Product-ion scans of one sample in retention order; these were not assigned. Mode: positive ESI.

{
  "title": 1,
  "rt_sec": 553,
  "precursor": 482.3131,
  "data": [[133.085,5],[134.090,2],[144.075,3],[177.110,4],[210.110,2],[217.105,2],[221.139,2],[289.158,2],[333.185,3],[375.202,2],[377.214,3],[435.225,2],[437.232,2],[457.784,1],[463.260,2],[479.304,3],[479.810,4],[482.312,100]]
}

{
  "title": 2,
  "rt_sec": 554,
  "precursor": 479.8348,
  "data": [[133.085,100],[144.077,60],[166.092,32],[177.111,92],[188.100,29],[221.139,36],[233.071,35],[265.163,26],[289.157,66],[333.184,39],[375.200,46],[377.216,85],[419.228,36],[421.240,58],[427.301,27],[437.240,39],[443.302,35],[457.312,35]]
}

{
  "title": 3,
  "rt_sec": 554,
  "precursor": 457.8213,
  "data": [[133.084,100],[144.076,71],[166.089,37],[177.111,97],[221.138,21],[240.111,18],[277.095,24],[289.161,30],[333.188,61],[337.181,22],[375.196,22],[377.212,46],[378.220,38],[409.178,20],[413.282,19],[419.227,24],[421.240,34],[427.299,20],[435.270,30],[435.774,32],[437.231,52],[443.302,18]]
}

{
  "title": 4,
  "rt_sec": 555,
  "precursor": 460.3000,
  "data": [[133.086,4],[144.074,5],[177.112,5],[207.054,2],[233.071,3],[331.165,2],[333.184,5],[375.194,3],[377.212,3],[378.217,3],[419.226,2],[421.235,2],[435.275,2],[437.242,3],[457.298,4],[457.354,3],[457.796,4],[458.289,3],[458.348,2],[460.299,100]]
}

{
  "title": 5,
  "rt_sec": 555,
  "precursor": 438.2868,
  "data": [[102.070,4],[133.085,5],[144.074,4],[166.089,3],[177.114,3],[233.068,4],[391.759,3],[435.274,10],[435.780,11],[436.282,6],[438.285,100]]
}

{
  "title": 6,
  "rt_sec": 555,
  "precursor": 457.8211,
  "data": [[133.085,55],[144.076,88],[166.088,44],[177.109,100],[233.074,56],[289.158,38],[333.191,47],[334.176,40],[375.208,50],[377.210,93],[419.223,51],[437.241,37]]
}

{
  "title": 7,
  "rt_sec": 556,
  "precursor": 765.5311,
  "data": [[765.530,100]]
}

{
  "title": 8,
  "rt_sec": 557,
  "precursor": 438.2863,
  "data": [[133.089,16],[145.015,14],[435.278,28],[435.780,35],[436.283,20],[438.284,100]]
}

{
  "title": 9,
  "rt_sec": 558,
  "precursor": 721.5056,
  "data": [[177.112,1],[721.507,100]]
}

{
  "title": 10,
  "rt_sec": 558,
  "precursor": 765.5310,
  "data": [[765.323,1],[765.532,100],[765.871,1]]
}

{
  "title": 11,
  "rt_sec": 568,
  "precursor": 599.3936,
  "data": [[133.085,100],[177.111,95],[188.105,96]]
}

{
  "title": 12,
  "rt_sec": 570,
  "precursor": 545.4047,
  "data": [[545.405,100]]
}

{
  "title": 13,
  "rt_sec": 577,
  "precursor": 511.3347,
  "data": [[133.084,14],[144.076,4],[166.089,5],[177.110,8],[188.102,6],[289.159,6],[377.214,7],[421.236,5],[463.247,4],[508.328,4],[508.833,4],[509.329,9],[511.333,100]]
}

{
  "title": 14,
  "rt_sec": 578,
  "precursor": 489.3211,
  "data": [[124.084,2],[133.085,5],[144.076,6],[145.083,2],[166.088,3],[177.111,6],[333.185,3],[377.217,4],[419.228,2],[420.225,2],[421.244,2],[437.229,3],[481.265,3],[482.262,2],[486.317,4],[486.812,2],[487.813,2],[489.321,100]]
}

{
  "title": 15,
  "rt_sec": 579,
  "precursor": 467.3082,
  "data": [[133.087,10],[144.075,4],[166.090,3],[177.109,8],[221.138,3],[243.113,2],[331.174,3],[333.188,4],[377.212,6],[421.241,2],[437.233,2],[464.297,4],[464.797,3],[467.306,100]]
}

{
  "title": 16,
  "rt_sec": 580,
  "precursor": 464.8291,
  "data": [[133.086,100],[144.075,14],[166.086,16],[177.111,45],[188.102,14],[189.044,16],[207.055,15],[221.136,20],[233.067,19],[251.083,13],[289.160,25],[333.187,42],[365.142,14],[375.200,15],[377.219,29],[413.286,16],[421.242,27],[437.229,27],[443.281,18],[457.301,14],[463.249,13]]
}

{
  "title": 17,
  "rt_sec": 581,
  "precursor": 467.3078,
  "data": [[133.084,6],[177.110,19],[377.207,5],[464.803,5],[467.306,100]]
}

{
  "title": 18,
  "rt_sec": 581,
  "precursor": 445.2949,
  "data": [[124.079,8],[133.083,7],[189.040,8],[437.234,7],[442.289,13],[443.294,13],[445.293,100]]
}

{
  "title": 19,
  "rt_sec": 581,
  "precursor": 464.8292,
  "data": [[144.074,47],[177.111,100]]
}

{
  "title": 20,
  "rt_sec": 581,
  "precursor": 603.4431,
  "data": [[603.443,100]]
}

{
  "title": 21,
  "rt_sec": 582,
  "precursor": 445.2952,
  "data": [[133.087,7],[177.112,12],[277.086,10],[437.242,12],[442.286,9],[442.789,11],[445.294,100]]
}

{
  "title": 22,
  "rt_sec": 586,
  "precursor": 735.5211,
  "data": [[133.087,1],[735.521,100]]
}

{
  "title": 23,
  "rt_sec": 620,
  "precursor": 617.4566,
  "data": [[617.456,100]]
}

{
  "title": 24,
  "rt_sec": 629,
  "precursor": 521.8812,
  "data": [[173.155,100]]
}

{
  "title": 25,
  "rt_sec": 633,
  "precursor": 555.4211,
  "data": [[553.369,3],[555.422,100]]
}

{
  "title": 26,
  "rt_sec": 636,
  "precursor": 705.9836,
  "data": [[133.085,71],[144.075,100],[166.088,75],[177.110,73],[188.099,55],[221.135,47],[341.335,40],[419.215,43]]
}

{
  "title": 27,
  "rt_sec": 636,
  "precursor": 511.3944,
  "data": [[511.395,100]]
}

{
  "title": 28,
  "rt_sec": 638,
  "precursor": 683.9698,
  "data": [[133.086,85],[144.079,33],[166.087,100],[167.097,22],[177.111,54],[178.111,27],[188.100,21],[221.136,28],[289.158,37],[333.179,29],[377.211,21],[421.239,19],[435.219,19],[499.361,20],[657.367,25]]
}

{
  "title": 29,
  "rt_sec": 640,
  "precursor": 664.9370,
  "data": [[133.084,6],[144.075,3],[166.088,4],[177.114,6],[188.103,6],[210.110,4],[221.140,4],[333.192,4],[664.935,100]]
}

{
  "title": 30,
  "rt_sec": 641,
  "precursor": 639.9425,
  "data": [[133.084,100],[144.077,41],[166.088,28],[175.091,27],[177.111,63],[188.098,38],[210.111,31],[221.140,48],[232.124,29],[613.318,31]]
}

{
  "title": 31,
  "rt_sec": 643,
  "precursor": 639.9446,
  "data": [[133.087,82],[144.078,100],[166.089,45],[177.112,74],[188.101,31],[221.138,42],[333.186,36],[377.217,31],[421.239,51]]
}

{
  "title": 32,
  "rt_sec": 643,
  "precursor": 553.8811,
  "data": [[553.381,100],[553.756,4],[553.879,54]]
}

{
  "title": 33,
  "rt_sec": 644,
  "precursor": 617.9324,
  "data": [[133.085,100],[135.099,22],[144.074,42],[166.090,54],[177.111,90],[188.103,31],[210.116,26],[221.136,34],[333.187,23],[377.223,36],[421.233,23],[443.296,24],[615.443,63]]
}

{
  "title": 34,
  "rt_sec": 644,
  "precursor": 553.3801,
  "data": [[553.381,100]]
}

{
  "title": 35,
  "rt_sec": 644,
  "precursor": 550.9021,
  "data": [[117.094,41],[173.152,100],[174.158,48]]
}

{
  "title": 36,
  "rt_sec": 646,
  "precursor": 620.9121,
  "data": [[144.075,11],[620.910,100]]
}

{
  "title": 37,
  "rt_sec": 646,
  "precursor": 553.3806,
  "data": [[173.153,11],[553.378,100]]
}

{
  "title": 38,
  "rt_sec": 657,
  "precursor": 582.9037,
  "data": [[115.113,6],[173.149,7],[389.241,3],[505.336,2],[582.903,100]]
}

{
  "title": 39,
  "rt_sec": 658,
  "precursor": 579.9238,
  "data": [[115.113,75],[157.124,84],[173.151,87],[174.155,100],[185.137,94],[369.262,74],[387.268,77],[429.283,98],[505.334,79]]
}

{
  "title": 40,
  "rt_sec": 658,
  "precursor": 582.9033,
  "data": [[582.402,100],[582.903,56]]
}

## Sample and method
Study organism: Homo sapiens
Instrument: maXis
Sample: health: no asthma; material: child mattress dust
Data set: Mattress Dust
Repository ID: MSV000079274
